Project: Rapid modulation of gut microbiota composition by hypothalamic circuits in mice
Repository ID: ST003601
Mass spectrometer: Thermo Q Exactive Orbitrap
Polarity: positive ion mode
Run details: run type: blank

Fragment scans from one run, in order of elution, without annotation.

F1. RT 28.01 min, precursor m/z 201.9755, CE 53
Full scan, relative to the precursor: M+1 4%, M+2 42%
m/z 53.036,78 83.797,91 93.259,90 125.369,100 182.549,98.

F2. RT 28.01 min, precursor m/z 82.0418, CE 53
m/z 54.034,28 55.037,100.

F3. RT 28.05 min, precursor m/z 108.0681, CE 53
m/z 59.999,100 82.424,83 85.301,79.

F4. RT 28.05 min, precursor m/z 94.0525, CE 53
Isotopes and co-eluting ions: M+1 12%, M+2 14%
m/z 50.435,43 51.151,42 52.019,100 69.666,46 86.701,48 94.053,73.

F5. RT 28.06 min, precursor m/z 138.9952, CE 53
m/z 51.110,68 55.371,61 80.567,76 89.270,73 92.004,100 94.176,70 132.440,88.

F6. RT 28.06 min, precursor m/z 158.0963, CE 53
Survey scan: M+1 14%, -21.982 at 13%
m/z 58.839,9 62.143,9 65.505,9 108.067,10 115.054,17 116.729,9 117.348,9 136.378,10 145.367,9 158.097,100.

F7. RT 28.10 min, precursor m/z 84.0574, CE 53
m/z 54.706,70 84.056,100.

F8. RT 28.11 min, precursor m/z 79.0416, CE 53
m/z 52.019,100 53.002,6 58.042,5 63.998,5 79.042,7.

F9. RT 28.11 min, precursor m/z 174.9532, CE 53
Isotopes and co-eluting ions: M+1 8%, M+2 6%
m/z 68.874,44 71.410,65 86.935,50 92.002,100 92.797,45 93.156,55 120.251,41 120.978,47 143.537,45 163.397,50.

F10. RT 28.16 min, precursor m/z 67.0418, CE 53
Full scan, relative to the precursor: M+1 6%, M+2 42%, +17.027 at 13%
m/z 51.671,97 53.118,100 54.377,78.

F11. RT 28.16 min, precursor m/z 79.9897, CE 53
m/z 53.003,100 53.297,88.

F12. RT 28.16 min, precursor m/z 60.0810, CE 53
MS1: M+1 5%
m/z 60.045,4 60.056,1 60.081,100.

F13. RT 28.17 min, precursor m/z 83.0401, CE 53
m/z 51.355,70 55.029,80 74.097,84 80.613,100.

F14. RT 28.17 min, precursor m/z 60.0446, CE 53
m/z 60.045,4 60.056,1 60.081,100.

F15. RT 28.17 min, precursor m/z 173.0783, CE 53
m/z 52.386,73 81.741,69 92.000,100 92.005,81 95.245,72 104.630,87 115.192,73 121.142,82 133.503,84 146.695,86.

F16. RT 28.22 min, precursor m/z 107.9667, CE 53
m/z 66.034,93 67.042,100 92.005,88.

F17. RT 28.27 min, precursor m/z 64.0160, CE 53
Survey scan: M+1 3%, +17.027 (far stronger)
m/z 52.643,26 64.018,100.

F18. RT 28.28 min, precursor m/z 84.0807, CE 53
m/z 76.092,23 84.081,100.

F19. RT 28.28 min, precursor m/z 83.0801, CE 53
m/z 53.912,52 55.084,59 56.050,71 60.896,50 74.097,100.

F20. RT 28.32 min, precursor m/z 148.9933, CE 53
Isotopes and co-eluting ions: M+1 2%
m/z 52.477,77 66.770,66 70.558,77 73.636,74 89.759,84 92.000,89 92.005,100.

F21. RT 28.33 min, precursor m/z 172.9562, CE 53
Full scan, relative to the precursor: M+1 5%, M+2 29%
m/z 53.690,87 59.414,81 66.988,76 70.817,85 75.985,76 82.429,88 86.717,100 98.559,84 113.440,89 158.418,82.

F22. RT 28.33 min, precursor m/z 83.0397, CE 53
m/z 58.922,79 74.060,100 77.106,81.

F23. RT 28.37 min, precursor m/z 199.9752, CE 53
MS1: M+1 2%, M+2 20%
m/z 55.775,47 55.935,53 90.574,51 91.175,59 92.002,100 94.055,44 149.542,60.

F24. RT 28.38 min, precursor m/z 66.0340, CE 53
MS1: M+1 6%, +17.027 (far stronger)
m/z 60.129,3 60.634,3 66.034,100.

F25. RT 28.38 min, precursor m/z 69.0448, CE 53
m/z 66.282,3 69.045,100.

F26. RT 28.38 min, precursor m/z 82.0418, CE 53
m/z 50.975,38 55.037,100 59.960,34 74.065,42.

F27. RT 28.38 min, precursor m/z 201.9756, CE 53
m/z 51.369,85 72.112,84 90.119,93 107.710,90 138.679,91 153.211,88 174.091,98 188.408,100.

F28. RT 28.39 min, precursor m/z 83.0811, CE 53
m/z 53.384,92 79.341,100.

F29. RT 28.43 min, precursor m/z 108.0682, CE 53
m/z 54.186,96 56.768,93 79.045,100.

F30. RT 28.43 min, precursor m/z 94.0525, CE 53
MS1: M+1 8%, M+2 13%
m/z 52.019,100 67.629,49 76.807,45 86.702,53.

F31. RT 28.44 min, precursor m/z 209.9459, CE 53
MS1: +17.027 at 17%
m/z 51.341,75 57.844,100 62.329,76 82.228,72 85.859,77 92.002,90 144.488,88.

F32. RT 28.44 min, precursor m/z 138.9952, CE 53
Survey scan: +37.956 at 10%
m/z 57.997,61 67.992,67 92.003,76 95.060,60 121.040,100 136.829,64.

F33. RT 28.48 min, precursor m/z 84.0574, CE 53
m/z 60.987,100.

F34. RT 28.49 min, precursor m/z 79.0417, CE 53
m/z 52.019,100 56.873,5 63.516,5 70.080,5 77.387,5 79.042,10.

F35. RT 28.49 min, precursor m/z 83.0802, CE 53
m/z 56.097,100.

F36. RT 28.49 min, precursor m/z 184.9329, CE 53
m/z 50.137,63 81.822,67 92.001,100 123.008,87 178.724,69.

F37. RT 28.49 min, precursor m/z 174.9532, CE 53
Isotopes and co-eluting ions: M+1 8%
m/z 79.839,85 81.555,82 86.698,100 92.003,98.

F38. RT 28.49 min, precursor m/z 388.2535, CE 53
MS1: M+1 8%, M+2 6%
m/z 51.130,28 51.293,27 58.352,29 58.568,31 60.676,30 70.356,42 92.003,72 165.056,37 179.493,49 371.227,100.

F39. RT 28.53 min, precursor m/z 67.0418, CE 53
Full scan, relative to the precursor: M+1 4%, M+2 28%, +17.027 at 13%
m/z 59.859,58 63.447,60 67.042,100.

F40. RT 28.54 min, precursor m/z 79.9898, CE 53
m/z 52.019,97 53.634,81 66.021,100 74.102,89.

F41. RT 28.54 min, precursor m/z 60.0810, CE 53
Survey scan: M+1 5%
m/z 60.045,6 60.056,2 60.081,100.

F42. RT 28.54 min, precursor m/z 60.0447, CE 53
m/z 59.627,1 60.045,6 60.056,2 60.081,100.

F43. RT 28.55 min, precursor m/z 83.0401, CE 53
m/z 50.102,71 54.878,73 59.386,74 68.447,100 73.736,76.

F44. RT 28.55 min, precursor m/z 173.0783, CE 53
m/z 92.004,77 110.021,34 138.971,39 173.079,100.

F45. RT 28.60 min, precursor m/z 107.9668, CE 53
m/z 67.042,100 83.074,80 85.881,76 92.002,97.

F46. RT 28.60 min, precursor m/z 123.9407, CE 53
m/z 64.451,100 64.617,83 64.773,75 76.463,90 81.384,95 83.061,91 102.285,90.

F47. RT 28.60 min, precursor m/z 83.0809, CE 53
m/z 77.784,100.

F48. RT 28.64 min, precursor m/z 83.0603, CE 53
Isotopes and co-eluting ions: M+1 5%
m/z 54.771,22 83.060,100.

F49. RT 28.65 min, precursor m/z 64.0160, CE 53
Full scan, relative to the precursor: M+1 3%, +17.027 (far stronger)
m/z 50.139,57 59.436,69 64.018,100.

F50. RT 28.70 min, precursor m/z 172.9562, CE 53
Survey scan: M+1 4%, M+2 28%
m/z 59.477,69 83.428,80 90.175,84 105.816,100.

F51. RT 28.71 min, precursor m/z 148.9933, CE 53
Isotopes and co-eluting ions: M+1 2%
m/z 52.941,74 88.888,83 92.002,100 138.043,71.

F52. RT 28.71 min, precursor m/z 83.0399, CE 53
m/z 50.555,85 54.948,89 55.695,98 73.547,100.

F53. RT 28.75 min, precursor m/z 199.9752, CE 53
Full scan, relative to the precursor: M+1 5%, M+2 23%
m/z 51.194,37 60.780,40 64.999,39 69.457,44 77.470,44 91.244,41 92.004,100 111.991,38 153.770,45 158.620,45.

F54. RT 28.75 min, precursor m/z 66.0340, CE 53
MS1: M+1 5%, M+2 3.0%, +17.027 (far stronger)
m/z 53.011,4 66.034,100.

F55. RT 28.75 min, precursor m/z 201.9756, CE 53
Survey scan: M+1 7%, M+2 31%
m/z 91.243,45 92.003,100 155.215,49 182.307,52.

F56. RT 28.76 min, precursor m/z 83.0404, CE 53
m/z 50.810,85 51.472,89 56.373,100 59.763,85 61.236,87 62.713,89.

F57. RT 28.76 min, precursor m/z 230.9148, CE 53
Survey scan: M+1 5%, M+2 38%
m/z 51.919,84 54.014,56 61.076,65 92.002,100 184.170,75.

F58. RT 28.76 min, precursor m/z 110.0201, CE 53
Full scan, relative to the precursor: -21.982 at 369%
m/z 69.045,100 86.702,32.

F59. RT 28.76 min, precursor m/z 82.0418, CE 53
m/z 54.034,47 55.038,100 60.232,46.

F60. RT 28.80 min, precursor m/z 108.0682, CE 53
m/z 55.572,70 67.042,81 70.261,100 76.880,75 101.783,93 102.828,80.

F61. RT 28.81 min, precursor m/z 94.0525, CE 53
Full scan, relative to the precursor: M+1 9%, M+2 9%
m/z 52.019,100 57.467,43 61.428,48 66.188,56 94.053,78.

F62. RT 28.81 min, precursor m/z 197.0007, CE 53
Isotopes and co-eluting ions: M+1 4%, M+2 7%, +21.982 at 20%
m/z 61.969,81 98.047,88 132.886,93 157.846,100 158.069,98.

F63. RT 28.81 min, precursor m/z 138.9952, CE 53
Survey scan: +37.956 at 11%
m/z 66.479,39 67.624,37 100.644,49 121.040,100 125.052,46 133.700,45.

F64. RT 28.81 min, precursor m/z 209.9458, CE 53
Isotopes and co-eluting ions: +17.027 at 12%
m/z 53.600,77 54.705,96 68.281,90 96.134,93 163.445,95 170.692,98 204.395,100.

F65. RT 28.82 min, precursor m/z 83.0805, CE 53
m/z 60.084,82 67.438,81 67.583,86 77.963,100.

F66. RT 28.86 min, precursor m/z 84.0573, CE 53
m/z 56.050,74 84.056,100.

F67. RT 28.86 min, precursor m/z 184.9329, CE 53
m/z 59.007,42 72.275,50 75.598,56 92.002,100 93.607,63 102.240,59 102.541,54 104.655,61 123.036,58.

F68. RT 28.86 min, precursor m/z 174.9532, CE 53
m/z 51.979,63 63.541,68 77.232,73 92.004,100 100.975,70.

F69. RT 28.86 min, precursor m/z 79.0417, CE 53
m/z 52.019,100 61.145,6 64.581,6 79.042,7.

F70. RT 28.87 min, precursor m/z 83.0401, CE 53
m/z 83.061,100.

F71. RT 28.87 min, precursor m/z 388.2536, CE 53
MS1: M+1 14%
m/z 52.905,14 89.060,23 104.064,17 119.016,19 316.730,17 371.227,100 388.254,39.

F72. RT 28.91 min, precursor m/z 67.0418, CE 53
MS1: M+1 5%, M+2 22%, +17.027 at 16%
m/z 66.034,95 67.029,100.

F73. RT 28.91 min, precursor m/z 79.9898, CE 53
m/z 73.567,100.

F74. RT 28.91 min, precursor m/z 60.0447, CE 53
m/z 56.760,7 60.045,100.

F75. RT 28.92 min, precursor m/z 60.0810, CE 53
m/z 60.045,18 60.056,2 60.081,100.

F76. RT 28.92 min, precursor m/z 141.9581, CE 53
m/z 68.943,36 100.076,71 101.079,100 105.872,31.

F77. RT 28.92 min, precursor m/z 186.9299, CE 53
m/z 62.929,100 88.072,53 92.004,69 141.826,49.

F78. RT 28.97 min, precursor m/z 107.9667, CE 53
m/z 81.950,90 92.254,100.

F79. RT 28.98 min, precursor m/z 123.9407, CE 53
m/z 60.085,66 79.054,84 91.999,91 92.004,100.

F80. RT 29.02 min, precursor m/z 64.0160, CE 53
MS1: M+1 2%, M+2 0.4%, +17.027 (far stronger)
m/z 60.486,45 64.019,100.

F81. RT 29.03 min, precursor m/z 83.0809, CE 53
m/z 51.299,32 53.285,30 60.235,30 61.056,35 74.097,100 76.201,36 78.233,33.

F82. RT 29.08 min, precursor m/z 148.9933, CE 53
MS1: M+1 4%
m/z 80.000,77 85.045,88 92.002,100.

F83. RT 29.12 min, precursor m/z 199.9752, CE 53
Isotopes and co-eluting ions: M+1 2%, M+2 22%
m/z 53.995,54 88.994,58 92.004,100 120.900,60 186.854,60.

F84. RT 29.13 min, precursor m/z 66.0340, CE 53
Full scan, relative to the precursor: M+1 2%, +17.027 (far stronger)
m/z 55.460,3 58.537,4 60.601,3 66.034,100.

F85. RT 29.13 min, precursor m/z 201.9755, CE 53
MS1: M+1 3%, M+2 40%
m/z 58.176,79 63.729,71 66.479,83 71.185,70 72.717,71 78.381,81 95.561,100 100.803,90 115.327,86 128.325,92.

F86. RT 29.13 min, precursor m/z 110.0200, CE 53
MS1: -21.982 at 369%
m/z 69.045,100 74.105,46 92.004,57.

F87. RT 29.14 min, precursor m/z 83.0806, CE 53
m/z 50.311,80 59.584,81 63.871,89 64.614,87 72.643,100.

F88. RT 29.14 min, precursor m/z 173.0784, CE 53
m/z 53.224,43 54.549,40 59.001,43 84.502,47 92.001,100 128.293,47 173.079,92.

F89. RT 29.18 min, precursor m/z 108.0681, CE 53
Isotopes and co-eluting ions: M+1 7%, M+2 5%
m/z 50.031,91 54.031,85 57.041,91 67.042,99 72.093,84 97.933,100.

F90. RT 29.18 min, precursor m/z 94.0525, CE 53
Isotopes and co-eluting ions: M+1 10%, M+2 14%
m/z 52.019,100 59.907,40 63.971,38 82.022,43 92.003,51 94.053,41.

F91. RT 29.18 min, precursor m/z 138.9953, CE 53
m/z 52.802,53 80.768,66 93.044,86 121.039,100.

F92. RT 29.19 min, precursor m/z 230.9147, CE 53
m/z 50.864,73 56.894,82 66.336,89 84.450,85 121.484,91 127.291,93 191.248,100 209.645,95.

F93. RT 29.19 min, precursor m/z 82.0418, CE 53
m/z 55.001,42 55.037,100 66.215,38 72.166,42.

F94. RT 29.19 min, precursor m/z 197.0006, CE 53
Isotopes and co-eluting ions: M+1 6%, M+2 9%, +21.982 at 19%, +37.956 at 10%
m/z 57.599,72 60.529,87 69.519,97 77.034,85 175.994,100.

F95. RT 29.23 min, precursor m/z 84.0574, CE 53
m/z 56.844,100 71.170,98.

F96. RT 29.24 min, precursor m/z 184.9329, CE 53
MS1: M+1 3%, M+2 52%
m/z 52.101,65 92.004,100 114.273,80 163.697,80.

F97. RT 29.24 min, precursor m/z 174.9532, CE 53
m/z 51.528,46 56.249,52 57.756,45 85.474,47 92.003,100 146.734,49.

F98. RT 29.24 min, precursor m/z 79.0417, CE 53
m/z 50.316,4 52.019,100 56.722,5 62.151,5 63.099,5 63.998,6 65.238,5 67.423,6 79.042,6.

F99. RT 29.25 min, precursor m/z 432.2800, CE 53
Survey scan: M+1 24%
m/z 56.891,29 89.060,54 95.952,33 125.981,34 161.876,44 177.816,34 227.087,33 415.254,100 432.282,98.

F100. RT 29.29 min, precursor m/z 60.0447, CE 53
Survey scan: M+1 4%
m/z 60.045,34 60.081,100.
